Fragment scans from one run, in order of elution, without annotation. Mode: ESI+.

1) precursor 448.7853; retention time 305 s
447.244 999
446.233 234
445.229 911
429.233 578
427.219 359
411.224 233
356.271 244
355.267 996
161.137 220
159.121 352

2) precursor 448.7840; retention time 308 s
447.243 999
446.278 75
445.230 86
430.237 91
429.233 292
411.223 79
356.268 90
355.265 256
159.121 129
147.121 69

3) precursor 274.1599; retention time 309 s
271.127 177
233.134 300
224.128 999
215.124 658
206.116 312
196.110 238
159.121 194
145.106 184
107.090 270
95.090 210

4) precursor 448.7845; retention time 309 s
447.243 999
446.279 81
430.235 73
429.233 279
356.270 67
355.266 246
337.257 53
195.142 53
159.121 101
145.105 52

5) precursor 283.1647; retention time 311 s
233.132 279
224.128 999
215.123 708
206.118 332
200.118 123
196.098 164
159.122 163
145.104 112
107.089 119
95.090 114

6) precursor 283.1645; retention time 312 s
269.109 110
233.134 309
224.128 999
215.123 695
206.117 345
200.118 124
196.098 171
159.121 194
105.074 137
95.090 152

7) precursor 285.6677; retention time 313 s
233.133 318
224.128 999
215.123 618
206.118 308
200.117 110
197.113 107
196.098 153
159.121 148
145.105 112
95.090 135

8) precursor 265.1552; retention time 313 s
224.127 999
215.122 750
206.119 413
159.119 320
157.105 351
145.105 313
131.089 346
107.090 357
105.074 342
95.090 274

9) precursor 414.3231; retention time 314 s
414.323 999
221.157 96
185.138 71
144.106 149
135.120 78
133.105 72
121.105 72
119.089 76
95.090 89
85.033 708

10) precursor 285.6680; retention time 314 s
233.134 307
224.129 999
215.123 721
206.118 340
200.117 152
196.099 131
159.121 184
133.105 106
105.074 135
95.090 124

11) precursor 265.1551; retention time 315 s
233.135 300
224.127 999
223.121 309
215.123 613
206.118 346
200.117 225
197.113 170
145.105 179
105.073 286
95.090 248

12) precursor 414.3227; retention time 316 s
414.323 999
175.153 94
159.121 121
145.105 112
144.106 209
135.121 127
121.106 126
119.090 155
109.104 132
85.033 825

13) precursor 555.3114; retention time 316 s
555.311 999
553.293 77
333.208 102
189.167 158
164.041 65
144.106 136
130.091 51
130.053 191
119.090 85
85.032 95

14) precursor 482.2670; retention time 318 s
353.204 590
335.193 571
290.199 232
289.193 823
245.168 194
188.147 436
176.111 999
169.138 189
160.081 160
158.100 380

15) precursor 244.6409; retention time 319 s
224.128 999
183.089 391
170.081 476
169.075 392
159.119 435
145.105 442
131.089 359
107.089 384
105.074 499
97.972 394

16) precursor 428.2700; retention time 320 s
411.222 218
373.276 219
356.269 253
355.265 999
247.172 105
245.156 78
213.167 83
161.136 80
159.121 87
147.120 88

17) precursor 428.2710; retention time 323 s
411.223 173
373.277 129
356.270 274
355.266 999
247.172 59
245.157 59
213.167 72
159.121 67
147.121 66
85.033 62

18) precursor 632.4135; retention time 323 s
483.265 117
466.257 145
465.254 507
448.247 60
447.244 204
428.271 47
374.280 77
373.276 268
356.269 301
355.266 999

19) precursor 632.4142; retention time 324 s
483.265 105
466.258 139
465.254 483
448.248 56
447.244 191
428.270 45
374.280 71
373.276 254
356.269 291
355.266 999

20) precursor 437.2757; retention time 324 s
434.288 113
427.195 257
409.184 365
407.168 116
373.276 136
356.271 307
355.266 999
276.201 105
267.210 161
204.177 199

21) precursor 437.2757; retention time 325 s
429.233 98
427.198 263
409.185 408
407.171 125
356.271 167
355.268 999
213.166 97
204.178 134
199.150 107
147.121 112

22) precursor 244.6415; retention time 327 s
224.128 999
215.122 278
206.117 330
197.109 251
170.082 458
131.090 234
107.090 354
105.074 487
97.972 366
81.075 240

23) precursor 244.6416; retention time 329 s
224.128 999
215.123 304
206.118 385
170.081 591
119.090 285
107.090 395
105.074 501
97.972 332
91.059 284
81.074 267

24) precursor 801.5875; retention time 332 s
798.490 40
374.279 173
373.276 600
358.285 175
357.281 687
356.269 261
355.265 999
337.256 61
247.173 41
161.136 46

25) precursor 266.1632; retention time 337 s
233.133 290
224.128 999
215.123 385
206.117 290
197.110 182
170.080 220
169.075 274
147.120 185
107.090 251
105.074 190

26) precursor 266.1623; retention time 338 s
233.133 340
224.128 999
215.124 283
206.118 241
196.098 208
183.089 236
170.081 282
169.074 263
147.121 214
107.090 240

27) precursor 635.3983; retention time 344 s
635.399 999
565.384 14
564.382 64
563.378 201
536.238 11
465.254 5
355.268 9

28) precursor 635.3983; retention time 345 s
635.398 999
565.380 12
564.381 67
563.378 206
536.235 6
355.265 9

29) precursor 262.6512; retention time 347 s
233.134 406
224.129 999
215.122 390
206.118 237
203.062 213
170.081 274
169.074 220
119.090 235
107.090 385
105.073 334

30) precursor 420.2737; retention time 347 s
411.222 769
358.283 591
357.282 999
355.266 858
273.191 281
161.136 286
159.121 256
147.120 520
135.122 344
107.089 269

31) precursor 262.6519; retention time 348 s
233.133 230
224.128 999
215.122 304
206.119 238
183.090 336
170.083 360
169.073 166
145.105 208
119.089 224
105.074 241

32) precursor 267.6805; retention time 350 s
233.135 300
224.129 999
215.124 377
206.118 280
203.062 208
177.091 213
170.082 325
169.074 258
107.089 262
105.075 249

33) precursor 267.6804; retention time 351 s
233.133 442
224.129 999
215.124 205
170.081 399
169.074 236
145.105 228
131.088 211
107.089 300
105.074 452
97.971 241

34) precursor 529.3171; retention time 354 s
529.314 999
527.299 841
511.298 78
509.284 48
431.280 45
429.220 55
385.194 42
380.191 66
225.114 132
148.008 92

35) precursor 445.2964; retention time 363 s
445.296 999
443.291 58
443.237 183
442.355 93
415.204 110
325.237 79
287.224 120
144.105 62
135.120 54
85.033 276

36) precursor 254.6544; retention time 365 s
225.137 999
197.104 526
170.082 873
147.120 551
143.057 558
130.050 553
107.089 865
105.074 712
95.090 623
93.074 633

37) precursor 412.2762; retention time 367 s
395.230 148
358.285 284
357.282 999
247.173 141
215.183 172
161.136 169
147.121 144
135.121 139
109.106 135
95.090 128

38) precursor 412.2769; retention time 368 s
395.228 154
358.284 270
357.281 999
247.174 155
215.184 169
161.137 138
147.121 199
135.121 137
109.105 142
95.089 160

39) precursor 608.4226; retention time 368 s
468.271 65
467.270 223
450.263 125
449.260 453
447.246 38
432.254 54
431.249 189
413.239 44
358.285 286
357.282 999

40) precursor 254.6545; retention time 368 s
225.136 999
217.078 604
184.098 689
177.090 641
170.082 819
143.059 613
130.051 647
107.090 732
95.090 768
93.075 694

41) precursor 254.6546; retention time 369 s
225.137 999
207.059 411
203.062 393
170.082 509
150.067 408
109.105 440
107.089 562
105.074 565
95.089 374
93.075 391

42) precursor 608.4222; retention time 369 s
468.273 71
467.269 242
450.263 156
449.260 521
447.243 51
431.249 187
413.240 47
358.285 314
357.282 999
339.270 50

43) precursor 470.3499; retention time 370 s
470.350 999
379.251 117
361.240 87
278.223 73
277.220 349
259.208 65
144.106 101
135.121 122
121.106 135
85.033 316

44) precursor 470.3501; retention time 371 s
470.350 999
379.251 114
361.239 88
277.220 289
259.209 75
149.137 80
144.106 132
135.120 135
121.106 165
85.033 385

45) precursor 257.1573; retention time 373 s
225.136 999
184.097 436
177.089 457
170.082 616
150.066 390
143.059 375
130.051 374
107.090 670
105.074 363
95.090 442

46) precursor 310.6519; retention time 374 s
266.037 999
248.027 320
240.056 233
238.041 384
230.017 121
222.048 155
220.031 270
186.024 135
159.120 159
123.049 206

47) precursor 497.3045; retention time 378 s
497.306 852
495.310 999
461.795 147
461.294 279
449.262 74
411.250 46
333.243 85
184.077 101
165.094 103
131.075 73

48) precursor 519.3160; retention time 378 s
519.317 568
517.352 518
516.341 124
483.809 114
483.307 166
467.270 191
450.263 84
449.259 356
431.250 162
184.077 999

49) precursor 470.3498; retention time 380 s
470.350 999
468.284 153
431.249 150
277.219 409
201.100 161
165.095 244
159.122 149
135.121 178
121.106 145
85.033 292

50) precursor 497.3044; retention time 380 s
497.305 696
495.310 999
461.794 115
461.292 110
411.253 54
367.225 60
355.191 53
333.244 66
184.076 66
165.094 69

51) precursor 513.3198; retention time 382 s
513.320 999
511.304 353
510.294 14
495.306 14
493.297 43
471.282 15
467.271 33
449.263 42
431.252 15
413.237 28

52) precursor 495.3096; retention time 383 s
495.310 999
477.295 22
449.255 22
431.246 19
412.256 25
411.251 104
355.188 34
327.196 76
184.076 23
165.095 44

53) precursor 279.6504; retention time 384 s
225.135 245
216.982 262
184.077 999
180.961 222
172.957 256
149.017 229
136.935 250
125.004 381
112.995 312
104.110 502

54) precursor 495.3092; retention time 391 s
495.310 865
493.298 60
411.253 64
333.245 38
327.196 34
222.133 43
185.080 36
184.077 999
165.096 34
131.075 95

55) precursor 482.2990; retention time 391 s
482.298 999
479.280 94
447.292 54
446.789 125
446.288 218
437.267 121
411.328 50
230.123 50
201.101 61
131.073 111

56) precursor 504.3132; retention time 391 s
504.311 999
502.360 50
501.358 96
469.311 36
468.803 181
468.302 298
259.140 37
230.121 35
201.102 63
131.073 108

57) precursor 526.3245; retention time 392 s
526.324 999
491.318 85
490.815 189
490.314 307
230.119 34
201.101 70
165.094 37
142.031 59
131.074 114
103.079 22

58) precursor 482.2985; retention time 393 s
482.299 999
480.284 47
479.264 41
446.786 140
446.289 141
437.265 68
333.244 38
308.296 80
201.099 49
131.073 52

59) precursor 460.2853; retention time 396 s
460.285 999
205.125 102
203.111 72
191.110 122
175.152 98
161.136 121
151.079 652
145.104 104
135.121 82
109.104 71

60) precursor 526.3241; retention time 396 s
526.324 999
524.268 43
497.321 37
490.816 138
490.312 168
201.100 65
165.094 44
142.029 73
131.073 73
103.079 36

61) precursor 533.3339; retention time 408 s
533.333 999
531.359 18
498.322 40
497.823 134
497.322 178
259.142 18
230.121 24
201.099 18
131.074 68
103.080 19

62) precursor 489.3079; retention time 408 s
489.306 999
487.340 137
486.369 42
454.298 50
453.796 78
453.296 131
175.136 28
165.094 54
122.031 50
117.095 29

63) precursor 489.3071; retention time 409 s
489.305 999
487.337 129
486.371 35
453.798 69
453.294 95
181.087 33
165.094 44
131.073 27
122.030 30
95.089 31

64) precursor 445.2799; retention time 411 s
445.279 999
425.337 130
409.774 182
409.266 229
201.100 191
165.095 269
151.078 104
149.100 100
123.121 115
109.106 99

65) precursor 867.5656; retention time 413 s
867.566 999
796.558 6
795.543 23
131.073 15

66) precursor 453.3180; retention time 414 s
453.315 999
451.361 83
450.357 115
165.095 237
159.120 115
137.063 259
133.101 84
123.048 79
121.106 110
115.038 100

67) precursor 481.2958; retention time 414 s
481.293 825
425.344 221
318.254 258
317.247 999
231.141 205
187.041 406
184.077 217
165.095 777
149.098 231
104.111 251

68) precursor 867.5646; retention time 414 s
867.566 999
865.555 8
865.528 7
796.549 9
795.547 25
453.318 8
132.080 6
131.074 18
117.094 5

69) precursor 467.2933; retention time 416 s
467.293 999
465.296 176
438.288 34
431.281 46
331.169 34
292.303 61
201.167 30
159.122 35
145.105 31
133.106 38

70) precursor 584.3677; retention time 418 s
584.366 999
549.359 91
548.858 181
548.355 265
259.140 28
230.122 29
201.100 19
141.022 21
131.074 123
103.080 27

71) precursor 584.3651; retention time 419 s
584.366 999
549.857 22
549.362 61
548.858 165
548.355 277
259.139 20
230.120 23
201.100 29
131.074 120
103.080 25

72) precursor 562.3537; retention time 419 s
562.352 999
527.345 77
526.844 153
526.341 266
259.139 16
230.121 29
201.101 16
131.074 97
117.094 25
103.079 20

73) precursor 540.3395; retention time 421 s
540.338 999
511.336 16
505.832 14
505.334 39
504.830 91
504.328 199
201.099 20
175.137 12
131.073 59
117.096 18

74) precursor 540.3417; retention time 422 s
540.340 999
511.342 17
505.334 36
504.832 82
504.330 131
259.142 13
230.120 13
201.101 17
131.074 51
117.096 27

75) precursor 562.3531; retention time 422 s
562.354 999
533.852 20
533.350 14
527.346 22
526.845 76
526.344 104
201.098 11
175.136 13
131.074 50
117.097 23

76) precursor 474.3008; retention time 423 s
474.300 999
439.291 81
438.791 170
438.289 413
281.144 46
231.142 41
205.128 54
203.111 47
201.099 65
165.095 197

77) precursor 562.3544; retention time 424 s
562.353 999
559.339 12
533.849 16
533.349 23
527.347 13
526.844 43
526.342 73
175.137 20
131.074 23
117.096 16

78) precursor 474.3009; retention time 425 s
474.301 999
439.294 72
438.792 189
438.290 457
205.128 49
201.101 82
194.109 49
165.095 213
152.034 47
139.027 53

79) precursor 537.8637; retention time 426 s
535.315 490
511.340 378
504.837 517
504.328 999
497.359 397
477.297 251
419.226 341
361.189 242
175.139 230
117.095 472

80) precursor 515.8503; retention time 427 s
514.292 351
514.259 491
513.321 890
491.293 498
489.326 999
482.821 568
482.316 859
447.294 324
175.136 382
103.042 489

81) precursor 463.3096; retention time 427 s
461.270 82
460.335 72
205.129 130
191.112 114
165.094 202
151.079 999
149.139 85
131.076 149
109.106 81
95.089 90

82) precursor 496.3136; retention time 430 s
496.313 999
494.297 12
493.335 10
493.294 10
477.304 15
467.306 15
460.806 12
331.176 13
116.074 11

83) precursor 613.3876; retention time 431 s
613.387 999
578.381 86
577.879 185
577.376 258
259.138 22
230.122 21
132.075 22
131.074 171
117.095 28
103.080 40

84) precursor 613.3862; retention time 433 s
613.388 999
584.882 14
578.379 38
577.878 116
577.377 171
230.120 13
201.101 19
131.074 121
117.093 19
103.079 17

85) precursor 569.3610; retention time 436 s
569.360 999
540.857 15
540.357 21
534.346 14
533.850 59
533.351 85
175.137 25
142.943 18
131.075 34
117.094 20

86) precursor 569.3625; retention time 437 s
569.362 999
540.863 21
540.360 15
533.853 21
533.349 45
361.184 14
175.137 16
142.943 16
131.075 19
117.095 20

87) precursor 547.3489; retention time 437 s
547.348 999
518.346 19
512.341 16
511.839 42
511.341 62
505.323 17
487.281 13
175.135 13
131.075 25
117.094 18

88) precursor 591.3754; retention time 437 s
591.374 999
562.873 15
562.370 28
556.366 13
555.865 35
555.366 56
347.171 15
175.135 27
151.078 32
117.094 29

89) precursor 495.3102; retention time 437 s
495.309 999
493.297 67
467.311 26
462.277 12
461.270 13
447.255 15
403.227 22
389.256 18
327.185 15
131.074 58

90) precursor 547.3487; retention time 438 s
547.348 999
518.345 18
511.841 19
511.335 37
491.286 14
433.245 14
375.203 16
175.136 15
131.074 17
117.096 28

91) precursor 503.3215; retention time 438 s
503.322 999
501.354 131
500.380 31
500.341 31
468.815 34
468.316 111
467.814 242
467.311 490
201.098 28
131.074 53

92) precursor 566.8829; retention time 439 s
540.357 558
533.858 682
533.352 696
477.274 568
361.188 762
233.180 568
175.137 999
131.074 904
117.095 784
103.045 566

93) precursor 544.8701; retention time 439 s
543.316 567
523.337 414
518.851 353
518.348 999
511.839 646
511.339 720
505.321 473
433.245 701
375.205 449
117.096 722

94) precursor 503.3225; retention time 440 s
503.321 999
501.356 374
501.291 28
500.346 27
468.317 77
467.813 256
467.312 422
201.101 38
131.075 72
122.032 29

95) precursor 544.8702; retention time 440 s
543.327 402
523.334 866
518.849 583
518.345 999
511.337 815
505.318 566
491.285 398
317.156 388
131.074 299
117.094 508

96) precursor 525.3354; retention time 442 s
525.334 999
496.836 31
496.333 31
489.823 28
489.327 28
447.254 28
184.077 210
142.943 19
131.074 24
104.111 54

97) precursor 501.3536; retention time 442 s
501.357 999
499.376 84
499.335 98
499.276 18
498.332 20
467.811 76
467.312 141
230.119 18
201.100 13
131.075 24

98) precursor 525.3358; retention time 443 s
525.335 999
496.833 29
496.331 52
489.328 22
447.254 15
313.202 19
184.077 170
175.137 14
142.943 19
104.112 29

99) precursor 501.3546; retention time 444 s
501.356 999
499.373 75
499.329 69
498.355 27
487.320 13
467.814 94
467.311 131
174.097 16
131.073 32
87.049 14

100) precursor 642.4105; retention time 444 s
642.408 999
607.401 70
606.898 128
606.399 209
470.371 114
469.368 365
199.025 21
165.095 276
131.074 173
117.096 45

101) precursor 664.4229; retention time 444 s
664.422 999
629.411 56
628.915 127
628.412 132
383.207 23
230.120 22
175.135 25
131.074 178
117.095 20
103.079 40

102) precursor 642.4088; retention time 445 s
642.409 999
607.400 67
606.901 61
606.396 150
470.374 88
469.368 344
199.025 31
166.099 33
165.095 242
131.075 154

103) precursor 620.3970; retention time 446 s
620.396 999
585.387 79
584.888 141
584.384 219
353.200 19
230.120 18
175.136 27
131.074 124
117.095 41
103.080 31

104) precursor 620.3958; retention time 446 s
620.394 999
591.394 23
585.385 45
584.887 100
584.383 153
189.117 17
175.137 26
131.074 90
117.095 18
103.079 21

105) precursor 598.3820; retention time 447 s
598.382 999
569.385 16
563.374 37
562.873 112
562.370 163
259.141 10
175.137 16
131.074 83
117.094 32
103.042 10

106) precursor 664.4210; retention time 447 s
664.422 999
635.924 15
629.429 13
628.913 41
628.409 57
313.201 13
233.178 14
175.136 28
131.075 59
117.094 17

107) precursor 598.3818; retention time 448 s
598.382 999
569.883 17
569.377 23
563.371 21
562.870 47
562.371 100
175.134 19
131.074 31
117.095 35
103.080 10

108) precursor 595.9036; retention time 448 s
594.347 294
569.882 301
569.381 488
563.376 344
562.873 714
562.373 999
175.136 567
131.075 753
117.095 828
103.044 281

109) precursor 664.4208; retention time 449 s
664.422 999
635.421 15
628.895 23
628.385 21
493.262 23
327.189 15
233.172 16
175.136 31
131.074 26
117.097 34

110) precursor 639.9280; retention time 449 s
636.925 293
636.419 886
613.411 450
606.899 462
606.398 755
565.315 273
175.135 498
165.095 999
131.075 507
117.096 521

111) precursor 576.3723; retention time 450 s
576.370 999
547.371 23
540.854 22
540.361 47
433.244 20
375.202 22
175.136 24
131.076 17
117.095 23
103.044 20

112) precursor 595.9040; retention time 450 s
593.355 447
569.879 556
569.381 626
562.872 411
562.370 728
535.312 439
313.202 391
175.137 999
131.074 509
117.095 942

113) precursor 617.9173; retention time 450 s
591.897 365
591.394 614
584.379 494
579.336 223
405.217 224
233.180 281
175.136 413
131.074 274
117.095 999
103.044 254

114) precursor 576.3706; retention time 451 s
576.370 999
547.868 21
547.365 20
540.859 22
540.358 30
375.202 21
175.137 21
131.074 11
117.095 25
103.043 12

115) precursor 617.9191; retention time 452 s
614.411 391
591.896 619
591.396 656
584.889 493
584.389 999
579.335 417
233.175 414
175.134 390
131.074 994
117.096 990

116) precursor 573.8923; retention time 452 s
572.337 412
547.869 592
547.369 757
540.362 925
491.284 507
433.242 623
375.201 582
175.138 999
117.095 931
103.042 469

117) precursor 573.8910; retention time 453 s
547.867 429
547.367 657
540.360 565
433.242 426
375.201 647
317.157 341
233.176 396
175.137 342
117.095 999
103.043 412

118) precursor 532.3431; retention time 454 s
532.342 999
505.339 30
497.842 18
497.334 90
496.834 266
496.333 420
403.237 23
327.186 24
142.944 23
131.074 84

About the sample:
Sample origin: Mus musculus
Mass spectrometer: impact
Sample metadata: treatment: Trypanosoma cruzi infection (CL+Luc); infection phase: post; extract: 50% methanol; time: day 14 post-infection; health: Chagas disease (infected); material: feces; latitude and longitude as deposited: 32.84 N, 117.26 W; method: LC-MS C18 positive ESI, maXis Impact
Tags: Chagas, fecal, Trypanosoma cruzi
